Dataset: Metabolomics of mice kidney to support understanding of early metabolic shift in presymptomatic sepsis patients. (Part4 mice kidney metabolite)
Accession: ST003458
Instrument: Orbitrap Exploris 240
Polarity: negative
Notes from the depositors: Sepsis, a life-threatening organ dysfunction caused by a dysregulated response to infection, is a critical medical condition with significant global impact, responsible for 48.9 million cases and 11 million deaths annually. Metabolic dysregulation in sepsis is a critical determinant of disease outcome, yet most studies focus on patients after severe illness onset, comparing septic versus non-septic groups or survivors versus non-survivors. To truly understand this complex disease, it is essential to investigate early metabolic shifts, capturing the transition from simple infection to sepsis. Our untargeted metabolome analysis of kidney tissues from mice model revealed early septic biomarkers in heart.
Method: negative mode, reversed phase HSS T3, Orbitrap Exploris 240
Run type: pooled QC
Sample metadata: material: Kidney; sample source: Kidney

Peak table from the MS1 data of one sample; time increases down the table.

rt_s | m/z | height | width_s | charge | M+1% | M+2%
798 | 537.768 | 1.0e5 | 3 | - | - | -
798 | 175.962 | 1.0e5 | 7 | - | - | -
798 | 390.872 | 9.7e4 | 5 | - | - | -
798 | 321.872 | 9.0e4 | 6 | - | - | -
798 | 342.825 | 7.6e4 | 8 | - | - | -
798 | 673.742 | 7.4e4 | 9 | - | - | -
798 | 203.074 | 7.4e4 | 5 | - | - | -
800 | 259.872 | 4.0e5 | 3 | - | - | -
800 | 130.937 | 3.4e5 | 6 | - | - | -
800 | 229.862 | 3.4e5 | 4 | - | - | -
800 | 184.856 | 2.8e5 | 4 | - | - | -
800 | 241.914 | 2.8e5 | 7 | - | - | -
800 | 142.929 | 2.6e5 | 6 | - | - | -
800 | 83.931 | 2.0e5 | 6 | - | - | -
800 | 312.836 | 1.9e5 | 7 | - | - | -
800 | 127.942 | 1.8e5 | 5 | - | - | -
800 | 297.864 | 1.7e5 | 7 | - | - | -
800 | 147.947 | 1.6e5 | 6 | - | - | -
800 | 597.790 | 1.5e5 | 5 | - | - | -
800 | 174.926 | 1.2e5 | 7 | - | - | -
800 | 219.833 | 1.2e5 | 3 | - | - | -
800 | 237.825 | 1.0e5 | 5 | - | - | -
800 | 197.924 | 9.8e4 | 7 | - | - | -
800 | 583.810 | 8.9e4 | 6 | - | - | -
800 | 215.934 | 8.6e4 | 7 | - | - | -
800 | 215.882 | 8.2e4 | 3 | - | - | -
800 | 86.947 | 8.2e4 | 7 | - | - | -
800 | 131.935 | 7.9e4 | 7 | - | - | -
800 | 222.841 | 7.2e4 | 5 | - | - | -
800 | 225.799 | 1.8e5 | 7 | - | - | -
800 | 227.796 | 1.0e5 | 7 | - | - | -
800 | 131.944 | 9.9e4 | 7 | - | - | -
802 | 207.931 | 7.4e4 | 7 | - | - | -
802 | 420.841 | 3.9e5 | 7 | - | - | -
802 | 219.952 | 1.9e5 | 7 | - | - | -
802 | 223.901 | 1.4e5 | 16 | - | - | -
802 | 237.930 | 9.1e4 | 7 | - | - | -
802 | 163.978 | 9.0e4 | 7 | - | - | -
802 | 88.933 | 8.7e4 | 8 | - | - | -
809 | 462.878 | 8.1e4 | 26 | - | - | -
817 | 322.878 | 1.2e5 | 284 | - | - | -
818 | 223.902 | 1.1e5 | 12 | - | - | -
825 | 223.901 | 1.2e5 | 6 | - | - | -
829 | 223.901 | 9.3e4 | 3 | - | - | -
837 | 223.901 | 9.8e4 | 14 | - | - | -
842 | 223.902 | 1.2e5 | 15 | - | - | -
850 | 219.951 | 1.2e5 | 12 | - | - | -
855 | 230.869 | 5.0e5 | 3 | 1 | 20 | -
855 | 116.929 | 4.9e5 | 6 | - | - | -
855 | 199.851 | 4.8e5 | 3 | - | - | -
855 | 99.926 | 4.7e5 | 6 | - | - | -
855 | 134.895 | 4.3e5 | 5 | 1 | 15 | 32
855 | 500.784 | 3.8e5 | 5 | - | - | -
855 | 102.932 | 3.6e5 | 3 | - | - | -
855 | 235.827 | 3.5e5 | 3 | - | - | -
855 | 201.867 | 3.3e5 | 3 | - | - | -
855 | 132.923 | 3.2e5 | 3 | - | - | -
855 | 527.807 | 3.1e5 | 3 | - | - | -
855 | 259.872 | 2.7e5 | 3 | - | - | -
855 | 350.858 | 2.7e5 | 4 | - | - | -
855 | 312.836 | 2.6e5 | 3 | - | - | -
855 | 307.893 | 2.5e5 | 3 | - | - | -
855 | 229.862 | 2.3e5 | 3 | - | - | -
855 | 561.865 | 2.2e5 | 4 | - | - | -
855 | 297.864 | 2.2e5 | 4 | - | - | -
855 | 83.931 | 2.0e5 | 3 | - | - | -
855 | 142.929 | 1.9e5 | 3 | - | - | -
855 | 225.799 | 1.7e5 | 3 | - | - | -
855 | 184.856 | 1.7e5 | 9 | - | - | -
855 | 262.858 | 1.7e5 | 3 | - | - | -
855 | 158.939 | 1.6e5 | 3 | - | - | -
855 | 114.949 | 1.5e5 | 4 | - | - | -
855 | 237.825 | 1.4e5 | 7 | - | - | -
855 | 147.947 | 1.3e5 | 5 | - | - | -
855 | 127.942 | 1.3e5 | 5 | - | - | -
855 | 202.929 | 1.0e5 | 5 | - | - | -
855 | 336.879 | 1.0e5 | 4 | - | - | -
855 | 311.843 | 9.7e4 | 6 | - | - | -
855 | 678.794 | 9.4e4 | 7 | - | - | -
855 | 116.921 | 8.8e4 | 5 | - | - | -
855 | 131.935 | 8.1e4 | 7 | - | - | -
855 | 102.942 | 6.7e4 | 5 | - | - | -
857 | 133.907 | 2.1e5 | 72 | - | - | -
857 | 656.715 | 1.3e5 | 5 | - | - | -
857 | 406.862 | 1.2e5 | 5 | - | - | -
857 | 498.785 | 1.1e5 | 5 | - | - | -
857 | 106.944 | 9.3e4 | 11 | - | - | -
857 | 175.962 | 7.6e4 | 7 | - | - | -
857 | 215.934 | 6.8e4 | 5 | - | - | -
858 | 223.902 | 1.2e5 | 5 | - | - | -
862 | 212.911 | 5.0e5 | 3 | - | - | -
862 | 338.874 | 4.6e5 | 3 | - | - | -
862 | 199.851 | 2.9e5 | 3 | - | - | -
862 | 201.867 | 2.8e5 | 3 | - | - | -
862 | 102.932 | 2.5e5 | 3 | - | - | -
862 | 235.827 | 2.5e5 | 3 | - | - | -
862 | 350.858 | 1.9e5 | 3 | - | - | -
862 | 132.923 | 1.9e5 | 4 | - | - | -
862 | 229.862 | 1.8e5 | 3 | - | - | -
862 | 561.865 | 1.8e5 | 2 | - | - | -
862 | 500.785 | 1.6e5 | 5 | - | - | -
862 | 259.872 | 1.3e5 | 3 | - | - | -
862 | 142.929 | 1.3e5 | 3 | - | - | -
862 | 597.790 | 1.3e5 | 4 | - | - | -
862 | 262.858 | 1.1e5 | 2 | - | - | -
862 | 227.796 | 1.1e5 | 5 | - | - | -
862 | 583.810 | 9.4e4 | 5 | - | - | -
862 | 418.846 | 6.3e4 | 7 | - | - | -
865 | 464.164 | 1.9e5 | 13 | - | - | -
865 | 487.170 | 6.7e4 | 15 | - | - | -
865 | 454.135 | 1.4e5 | 15 | 1 | 32 | 59
865 | 446.103 | 6.8e4 | 16 | - | - | -
867 | 470.198 | 8.2e4 | 9 | - | - | -
867 | 444.106 | 8.1e4 | 13 | - | - | -
867 | 475.195 | 7.0e4 | 14 | - | - | -
867 | 440.155 | 6.4e4 | 11 | - | - | -
867 | 402.163 | 2.1e5 | 12 | - | - | -
869 | 462.878 | 7.1e4 | 6 | - | - | -
869 | 466.161 | 6.5e4 | 12 | - | - | -
870 | 200.859 | 4.3e5 | 3 | - | - | -
870 | 529.803 | 4.2e5 | 3 | - | - | -
870 | 338.874 | 2.2e5 | 3 | - | - | -
870 | 450.184 | 1.2e5 | 14 | - | - | -
870 | 201.859 | 1.2e5 | 5 | - | - | -
870 | 225.799 | 1.2e5 | 3 | - | - | -
870 | 515.823 | 1.1e5 | 3 | 1 | 28 | -
870 | 500.784 | 1.1e5 | 3 | - | - | -
870 | 297.864 | 7.6e4 | 7 | - | - | -
871 | 425.170 | 3.7e5 | 12 | 1 | 30 | -
871 | 474.192 | 3.1e5 | 13 | - | - | -
871 | 383.189 | 2.6e5 | 11 | 1 | 31 | -
871 | 460.213 | 1.9e5 | 13 | - | - | -
871 | 102.932 | 1.4e5 | 5 | - | - | -
871 | 223.902 | 1.4e5 | 21 | - | - | -
871 | 199.851 | 9.0e4 | 3 | - | - | -
871 | 350.858 | 8.6e4 | 3 | - | - | -
871 | 404.161 | 8.1e4 | 13 | - | - | -
871 | 428.187 | 8.0e4 | 3 | - | - | -
871 | 410.198 | 6.6e4 | 11 | - | - | -
883 | 462.878 | 6.9e4 | 8 | - | - | -
885 | 223.901 | 1.1e5 | 9 | - | - | -
